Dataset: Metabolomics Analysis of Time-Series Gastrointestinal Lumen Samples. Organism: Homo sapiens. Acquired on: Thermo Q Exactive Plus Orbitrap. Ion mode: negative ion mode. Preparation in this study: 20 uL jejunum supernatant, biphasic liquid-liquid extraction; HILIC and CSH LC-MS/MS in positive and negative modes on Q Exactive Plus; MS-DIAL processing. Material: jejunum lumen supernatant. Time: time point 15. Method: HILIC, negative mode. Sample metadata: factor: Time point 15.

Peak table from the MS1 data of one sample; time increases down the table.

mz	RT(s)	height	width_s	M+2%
143.0334	74	7.1e4	3	-
367.0113	75	5.6e5	2	-
495.0586	75	1.1e5	4	-
197.0077	75	1.0e5	3	-
195.0284	75	9.3e4	3	-
340.0812	75	9.3e4	3	-
213.9801	75	8.9e4	2	-
171.1011	75	4.2e5	2	-
185.0440	75	2.5e5	2	-
355.0479	75	1.9e5	3	-
176.9848	75	1.6e5	2	-
345.0271	75	1.5e5	2	-
242.0116	75	1.1e5	3	-
249.0757	75	8.7e4	3	-
261.0063	76	5.3e5	2	4
366.1001	76	2.5e5	2	-
258.9907	76	1.1e5	5	-
221.0805	76	1.1e5	2	-
124.9976	76	1.0e5	2	-
313.0011	76	1.6e5	3	-
403.1051	76	1.5e5	2	-
327.0167	76	1.4e5	3	-
351.0531	76	1.0e5	2	-
381.0844	76	9.9e4	2	-
345.1076	76	8.9e4	2	-
387.0377	76	8.7e4	3	-
116.9268	76	2.6e5	11	-
303.0167	76	1.9e5	3	-
381.0270	76	1.1e5	2	-
61.9867	77	3.7e5	10	-
262.9856	77	2.7e5	2	-
329.0323	77	2.5e5	4	-
101.9321	77	2.3e5	9	-
171.8299	77	1.7e5	7	-
100.9895	77	1.2e5	2	-
116.9192	77	1.0e5	9	-
355.0115	77	5.9e5	2	-
144.9217	77	5.6e5	6	-
132.8661	77	4.0e5	8	-
169.8324	77	3.4e5	7	-
273.0064	77	3.2e5	3	-
167.8351	77	3.0e5	7	-
258.0067	77	2.7e5	2	-
353.0323	77	2.3e5	2	-
185.0804	77	1.5e5	2	-
160.9339	77	1.0e5	8	-
314.0327	77	9.2e4	2	-
242.1385	77	7.5e4	3	-
359.0429	77	7.2e4	2	-
339.1983	77	5.7e5	6	4
134.8634	77	3.0e5	8	-
274.9857	77	2.6e5	2	-
218.9955	77	1.9e5	2	-
235.0598	77	1.7e5	13	-
84.0074	77	1.6e5	6	-
315.0168	77	1.5e5	3	-
157.0853	77	9.6e4	2	-
127.0019	77	9.6e4	2	-
312.0170	77	9.2e4	3	-
239.0120	77	7.7e4	2	-
187.1324	77	7.5e4	2	-
203.0117	78	1.7e5	2	-
191.0447	78	1.4e5	2	-
405.0480	78	1.1e5	2	-
129.0540	78	9.8e4	3	-
301.0010	78	8.4e4	4	-
224.8021	78	2.4e5	1	-
284.2219	78	7.3e4	2	-
276.7980	79	5.8e5	2	-
337.7385	79	5.0e5	2	-
438.6473	79	2.8e5	2	-
227.8291	79	1.9e5	2	-
313.8371	79	1.9e5	2	-
253.8082	79	1.7e5	2	-
238.9311	79	1.6e5	2	-
436.6471	79	1.5e5	2	-
173.1167	79	1.4e5	2	-
440.6427	79	1.1e5	2	-
341.9206	79	1.0e5	2	-
285.8582	79	9.6e4	2	-
194.8909	79	9.1e4	2	-
237.0213	79	7.6e4	2	-
385.1308	80	2.5e5	2	-
425.0530	80	1.0e5	2	-
258.9906	80	9.6e4	4	-
224.8345	80	8.6e4	2	-
588.0019	80	4.5e5	2	-
65.0129	80	2.6e5	5	-
293.0654	80	2.5e5	2	-
327.1786	80	2.3e5	4	-
399.1465	80	2.2e5	2	-
311.0220	80	1.3e5	2	-
443.6416	80	1.2e5	2	-
285.0062	80	1.1e5	2	-
252.9986	80	1.1e5	2	-
559.9709	80	9.6e4	1	-
344.7115	80	9.5e4	2	-
381.0270	80	7.4e4	2	-
209.0441	80	4.9e5	3	-
243.1590	80	3.8e5	2	-
94.0280	80	2.8e5	3	-
368.0428	80	1.8e5	2	-
297.0061	80	1.5e5	2	-
103.7578	81	5.3e5	2	-
224.8021	81	4.3e5	2	-
226.7999	81	2.8e5	2	-
103.7600	81	2.7e5	2	-
335.0754	81	2.6e5	2	-
161.0233	81	1.8e5	3	-
218.9955	81	1.7e5	2	-
272.0222	81	1.6e5	3	-
104.0086	81	9.9e4	2	-
483.0194	81	9.8e4	4	-
274.0379	81	9.4e4	2	-
289.0012	81	8.9e4	2	-
133.0278	81	8.8e4	2	-
831.0739	81	7.9e4	2	-
206.9954	82	4.6e5	2	-
181.0126	82	1.9e5	5	-
159.1010	82	1.7e5	3	-
115.0132	82	8.6e4	2	-
423.1469	82	8.1e4	2	-
256.1906	82	5.3e5	2	-
367.0113	82	3.0e5	2	-
331.0480	82	2.6e5	2	-
233.0442	82	1.7e5	2	-
166.0491	82	1.3e5	2	-
154.0241	82	1.2e5	1	-
171.0646	82	1.2e5	2	-
299.9177	82	1.2e5	1	-
225.0115	82	9.9e4	2	-
183.0108	82	7.6e4	4	-
188.9962	82	7.6e4	2	-
197.8064	82	7.4e4	3	-
229.1431	83	2.0e5	2	-
328.0060	83	1.9e5	2	-
435.0155	83	1.1e5	1	-
108.0437	83	8.8e4	2	-
77.7915	83	8.3e4	3	-
221.0441	83	4.3e5	2	-
179.0334	83	3.0e5	9	-
303.0167	83	2.2e5	2	-
349.0914	83	1.9e5	2	-
604.0419	83	1.6e5	3	-
401.1623	83	9.8e4	1	-
283.1091	83	8.8e4	1	-
191.0447	83	7.3e4	3	-
212.0008	83	5.1e5	2	-
577.0636	83	4.0e5	2	-
127.0383	83	3.3e5	2	-
134.8929	83	2.5e5	11	-
150.0543	83	1.8e5	2	-
275.0221	83	1.6e5	2	-
199.0597	83	1.5e5	3	-
299.0217	83	1.1e5	4	-
84.0074	83	9.9e4	4	-
136.8899	83	9.6e4	10	-
417.0833	83	9.5e4	2	-
372.1104	84	2.5e5	2	-
115.0383	84	1.2e5	4	-
161.0233	84	1.5e5	3	-
319.0115	84	1.3e5	3	-
751.1167	84	8.0e4	1	-
104.0086	84	7.6e4	3	-
103.7578	85	4.1e5	3	-
335.0754	85	2.4e5	3	-
245.0004	85	2.2e5	4	-
103.7600	85	2.1e5	3	-
239.9961	85	1.9e5	2	-
183.0647	85	1.5e5	4	-
243.1726	85	1.1e5	2	-
215.1275	85	5.8e5	2	-
506.0409	85	4.1e5	3	-
89.0227	85	3.4e5	6	-
60.5433	85	3.3e5	2	-
278.1516	85	3.2e5	2	32
193.0491	85	2.8e5	3	-
270.9907	85	2.6e5	2	-
409.0582	85	2.5e5	4	-
489.0146	85	2.2e5	2	-
60.5443	85	1.9e5	2	-
295.0810	85	1.9e5	4	-
457.1519	85	1.3e5	1	-
153.8669	85	1.0e5	10	-
189.0541	85	8.8e4	2	-
310.1627	85	8.6e4	2	-
125.0591	85	7.3e4	2	-
155.8640	85	7.1e4	9	-
132.8661	86	4.3e5	9	-
368.0793	86	3.1e5	2	-
169.8324	86	2.9e5	8	-
101.9321	86	2.7e5	7	-
167.8351	86	2.6e5	7	-
534.0722	86	1.2e5	2	-
274.0015	86	1.1e5	2	-
370.0953	86	8.8e4	2	-
145.9219	86	7.2e4	9	-
144.9217	86	5.5e5	7	-
369.1725	86	3.4e5	2	-
249.0756	86	1.9e5	3	-
154.9969	86	1.8e5	2	-
431.1363	86	1.7e5	2	-
171.8299	86	1.6e5	7	-
98.9375	86	1.0e5	11	-
255.0499	86	8.8e4	9	-
151.0384	86	8.2e4	5	-
140.9843	86	8.2e4	3	-
251.0547	86	7.2e4	5	-
373.1310	87	3.9e5	2	-
205.0162	87	3.1e5	2	-
152.9847	87	2.2e5	1	-
447.0585	87	1.8e5	2	-
253.0705	87	1.3e5	5	-
275.0930	87	1.0e5	2	-
200.0913	87	8.7e4	3	-
314.0326	87	7.3e4	3	-
157.0489	87	3.4e5	2	-
535.3077	87	3.1e5	3	-
113.0591	87	7.6e4	3	-
137.0227	87	3.6e5	4	-
349.0914	87	1.9e5	2	-
143.0332	87	1.6e5	2	-
125.0227	87	1.2e5	2	-
317.0322	87	7.8e4	4	-
291.0862	87	7.4e4	4	-
284.0222	88	5.8e5	3	5
100.9592	88	3.6e5	2	-
61.9867	88	2.0e5	2	-
131.0696	88	2.0e5	4	-
349.0221	88	1.8e5	4	-
269.0656	88	1.2e5	3	-
126.9512	88	8.7e4	2	-
317.1128	88	1.3e5	4	-
410.2280	88	1.2e5	2	-
260.0059	88	1.0e5	3	-
254.1022	88	7.2e4	2	-
237.0755	89	2.4e5	2	-
202.0165	89	2.3e5	2	-
439.0683	89	1.7e5	2	-
313.0011	89	1.1e5	3	-
265.0706	89	1.0e5	8	-
290.1021	89	3.6e5	3	-
393.0634	89	3.6e5	2	-
236.0060	89	3.4e5	2	-
163.0384	89	3.0e5	2	-
127.0383	89	1.1e5	2	-
239.0546	89	8.8e4	4	-
321.0966	89	7.4e4	5	-
345.0995	90	2.8e5	2	-
165.0177	90	1.9e5	2	-
125.0954	90	1.5e5	3	-
178.0493	90	1.1e5	2	-
191.0006	90	4.6e5	2	-
107.0358	90	4.5e5	2	-
455.2456	90	3.3e5	2	-
134.8633	90	3.1e5	18	-
427.1774	90	2.8e5	2	-
65.0129	90	2.7e5	16	-
96.9584	90	2.0e5	3	-
660.0682	90	2.0e5	2	-
483.0128	90	1.8e5	2	-
79.9542	90	1.5e5	2	-
211.0598	90	1.5e5	4	-
389.0893	90	1.4e5	2	-
341.0323	90	1.1e5	2	-
297.9992	90	1.1e5	2	-
207.0286	90	9.7e4	2	-
107.2618	90	8.8e4	3	-
252.0082	91	4.4e5	2	-
138.0543	91	4.4e5	2	-
499.3078	91	4.0e5	2	-
423.0741	91	3.4e5	2	-
317.0685	91	2.5e5	3	-
139.0054	91	2.3e5	2	-
115.0747	91	2.1e5	1	-
267.0862	91	1.7e5	2	-
136.8614	91	1.6e5	14	-
347.0427	91	1.5e5	2	-
240.0863	91	1.4e5	1	-
129.0176	91	1.3e5	2	-
211.0961	91	1.3e5	3	-
277.0704	91	1.1e5	4	-
255.0861	91	9.3e4	4	-
196.0237	91	9.3e4	2	-
112.9975	91	2.7e5	3	-
300.1387	91	2.4e5	1	-
153.0540	91	1.9e5	2	-
159.0645	91	1.6e5	2	-
221.0805	91	1.5e5	4	-
513.2869	91	1.4e5	2	-
207.0648	91	1.3e5	2	-
197.0805	91	1.3e5	1	-
185.0803	91	1.2e5	2	-
308.1363	91	1.1e5	1	-
279.0862	91	1.0e5	6	-
551.0848	91	9.5e4	2	-
303.0861	91	8.6e4	3	-
495.3311	91	8.5e4	1	-
205.0492	91	8.1e4	2	-
333.0967	91	8.1e4	3	-
191.0446	91	7.8e4	3	-
177.0389	91	7.7e4	1	-
551.3028	91	5.3e5	2	-
132.8662	91	4.9e5	9	-
329.1128	91	3.8e5	2	-
331.1286	91	3.6e5	3	-
515.3028	91	3.3e5	1	-
234.0759	91	3.2e5	1	-
311.1026	91	2.7e5	1	-
169.0490	91	2.2e5	5	-
307.0810	91	2.2e5	5	-
193.0491	91	1.4e5	1	-
280.1230	91	1.3e5	2	-
567.2974	91	1.1e5	2	-
319.0809	91	1.0e5	2	-
209.0804	91	9.7e4	1	-
313.1182	91	9.1e4	1	-
511.3257	91	8.5e4	1	-
259.0601	91	8.5e4	3	-
309.0968	91	7.3e4	5	-
185.0263	91	7.3e4	1	-
181.0491	92	5.4e5	2	-
255.1128	92	4.6e5	2	-
297.1232	92	3.9e5	1	-
187.9403	92	2.7e5	16	-
253.1335	92	2.3e5	1	-
287.0549	92	9.5e4	2	-
329.1493	92	7.3e4	3	-
278.0118	92	7.2e4	1	-
329.1018	92	7.1e4	2	-
413.3006	92	2.0e5	2	-
232.9299	92	8.2e4	15	-
211.0460	93	3.7e5	2	-
193.0604	93	1.4e5	2	-
466.2653	93	7.4e4	2	-
95.0234	93	4.1e5	1	-
98.0231	93	8.3e4	3	-
223.0234	94	8.6e4	4	-
140.9844	94	1.1e5	5	-
195.8094	94	7.3e4	10	-
116.9268	94	2.9e5	4	-
221.9015	94	9.5e4	7	-
301.0010	94	9.1e4	13	-
197.8065	95	9.1e4	10	-
199.0268	95	1.9e5	2	-
191.0546	95	1.9e5	9	-
160.9339	95	1.5e5	7	-
373.0220	95	7.6e4	4	-
188.9979	95	7.3e4	2	-
112.9839	95	4.1e5	3	-
116.9268	95	3.4e5	2	-
84.0074	95	1.5e5	7	-
157.0490	95	1.4e5	6	-
116.9192	95	1.1e5	8	-
113.0227	96	1.1e5	4	-
144.9218	96	5.3e5	3	-
201.0390	96	2.3e5	3	-
87.0183	96	9.4e4	2	-
581.2388	97	2.1e5	6	-
144.9218	97	5.7e5	2	-
99.9241	97	9.1e4	8	-
333.0272	97	3.3e5	3	-
213.0390	97	2.4e5	3	-
98.9375	97	1.1e5	10	-
212.0552	98	1.6e5	3	-
335.0759	98	3.4e5	6	-
207.0497	98	8.7e4	3	-
144.9217	98	5.6e5	1	-
117.0540	98	3.3e5	3	-
138.0543	99	1.2e5	4	-
321.0271	99	9.8e4	3	-
112.9839	99	3.5e5	1	-
89.0228	99	3.3e5	18	-
65.0129	99	1.8e5	1	-
192.9797	99	1.5e5	3	-
269.0655	99	1.0e5	6	-
64.7484	99	1.1e5	6	-
179.0333	100	4.4e5	6	-
64.7473	100	1.8e5	7	-
153.0541	100	1.0e5	5	-
65.0129	100	2.3e5	1	-
257.0767	100	1.5e5	2	-
82.9525	100	1.1e5	4	-
185.0804	100	8.9e4	5	-
111.0435	100	8.2e4	5	-
97.0642	100	7.6e4	3	-
222.9905	100	5.5e5	3	6
244.0035	100	2.3e5	5	-
135.0433	100	1.5e5	7	-
137.0227	101	2.0e5	8	-
429.0479	101	3.8e5	9	-
186.0757	101	7.3e4	7	-
252.0150	102	7.2e4	4	-
382.0199	102	1.5e5	5	-
111.0071	102	1.4e5	8	-
247.9173	102	1.1e5	4	-
83.0234	103	8.5e4	4	-
145.0490	103	7.7e4	3	-
85.0132	103	1.3e5	7	-
179.8811	103	7.4e4	4	-
